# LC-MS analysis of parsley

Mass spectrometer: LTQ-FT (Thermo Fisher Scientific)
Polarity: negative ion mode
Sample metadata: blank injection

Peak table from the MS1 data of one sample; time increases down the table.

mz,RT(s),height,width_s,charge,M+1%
552.7153,6281,2.6e3,8,-,-
614.1372,6283,3.5e3,22,-,-
690.9021,6283,3.5e3,30,-,-
552.7254,6283,3.0e3,22,-,-
690.5783,6283,2.7e3,189,-,-
446.2426,6283,2.7e3,19,-,-
704.5692,6286,6.0e4,116,-,-
706.5763,6286,4.5e3,69,-,-
687.5783,6289,1.4e5,212,1,44
429.2139,6291,6.3e3,98,1,21
782.5474,6291,3.0e3,85,-,-
706.5646,6291,2.8e3,61,1,44
677.5495,6294,2.9e5,178,1,45
751.5698,6294,8.3e3,170,-,-
443.2604,6294,5.2e3,106,-,-
705.5726,6297,2.2e4,114,-,-
408.7884,6311,8.5e3,11,-,-
978.4767,6311,8.1e3,8,-,-
1124.4078,6311,6.8e3,11,-,-
690.9288,6311,3.3e3,40,-,-
335.8614,6311,2.8e3,11,-,-
552.7414,6311,2.8e3,19,-,-
336.8585,6314,1.5e5,11,1,4
628.7185,6314,1.3e5,11,1,9
482.7888,6314,9.2e4,11,1,5
774.6484,6314,4.5e4,11,1,20
626.7234,6314,3.0e4,11,1,13
920.5799,6314,2.0e4,8,-,-
334.8630,6314,1.6e4,11,-,-
190.9280,6314,1.5e4,11,-,-
880.5389,6314,1.4e4,11,-,-
480.7936,6314,1.3e4,11,1,26
772.6536,6314,1.3e4,8,-,-
734.6091,6314,1.2e4,7,-,-
554.7187,6314,1.1e4,11,-,-
700.6485,6314,9.5e3,11,-,-
519.2149,6314,9.4e3,14,1,27
517.7201,6314,9.2e3,14,-,-
1026.4711,6314,8.6e3,7,1,37
614.7449,6314,8.1e3,14,-,-
588.6793,6314,8.1e3,14,-,-
1066.5118,6314,7.9e3,11,-,-
562.0761,6314,7.6e3,14,-,-
562.9559,6314,7.4e3,14,-,-
918.5852,6314,7.4e3,11,-,-
364.7987,6314,6.7e3,11,-,-
750.2113,6314,6.5e3,14,-,-
612.6505,6314,6.5e3,14,-,-
747.0947,6314,6.3e3,14,-,-
337.8595,6314,5.6e3,19,-,-
677.0277,6314,5.6e3,14,-,-
481.1365,6314,5.0e3,14,-,-
561.1991,6314,5.0e3,14,-,-
673.2260,6314,5.0e3,14,-,-
560.3248,6314,4.9e3,14,-,-
675.7556,6314,4.8e3,14,-,-
518.8404,6314,4.3e3,14,-,-
610.5704,6314,4.2e3,14,-,-
878.5441,6314,4.2e3,7,-,-
748.6498,6314,4.2e3,17,-,-
846.0806,6314,4.1e3,14,2,166
483.7247,6314,3.9e3,14,-,-
482.1038,6314,3.9e3,14,-,-
520.7181,6314,3.5e3,14,-,-
732.6129,6314,3.5e3,10,-,-
922.5813,6314,3.5e3,11,-,-
483.0751,6314,3.5e3,14,-,-
326.8297,6314,3.4e3,38,-,-
481.7809,6314,3.4e3,14,-,-
839.1708,6314,3.3e3,17,-,-
479.8529,6314,3.2e3,14,-,-
442.7493,6314,3.2e3,10,-,-
698.6539,6314,3.2e3,19,-,-
992.5101,6314,3.2e3,11,-,-
146.9382,6314,3.1e3,11,-,-
519.5898,6314,3.1e3,14,-,-
618.6899,6314,3.1e3,7,-,-
645.7089,6314,3.0e3,14,-,-
552.7238,6314,2.9e3,11,-,-
1024.4754,6314,2.9e3,10,-,-
262.8582,6314,2.8e3,11,-,-
518.0929,6314,2.8e3,17,-,-
559.4537,6314,2.8e3,14,-,-
966.1325,6314,2.8e3,17,-,-
751.7791,6314,2.8e3,14,-,-
771.5706,6314,2.6e3,19,-,-
560.7618,6314,2.6e3,14,-,-
615.7973,6314,2.5e3,14,-,-
964.8370,6316,8.5e3,14,-,-
962.2561,6316,8.2e3,14,-,-
843.1055,6316,7.8e3,14,-,-
516.9759,6316,7.8e3,14,-,-
967.4324,6316,6.9e3,14,-,-
1120.6256,6316,6.7e3,14,-,-
959.6882,6316,6.0e3,14,-,-
1127.6526,6316,5.9e3,10,-,-
1124.1289,6316,5.6e3,14,-,-
518.4664,6316,5.4e3,14,-,-
563.8384,6316,5.2e3,14,-,-
614.1763,6316,4.8e3,16,-,-
1122.3747,6316,4.7e3,10,-,-
614.1853,6316,4.7e3,14,-,-
1125.8871,6316,4.1e3,10,-,-
613.6957,6316,3.9e3,14,-,-
552.7611,6316,3.9e3,10,-,-
1354.0197,6316,3.7e3,13,-,-
1105.5073,6316,3.6e3,16,-,-
480.4937,6316,3.6e3,14,-,-
1343.9030,6316,3.5e3,14,-,-
1348.9404,6316,3.1e3,17,-,-
789.6560,6316,3.0e3,25,-,-
517.3480,6316,2.8e3,10,-,-
450.5077,6316,2.7e3,14,-,-
353.8487,6327,2.6e3,48,-,-
614.1576,6330,2.8e3,15,-,-
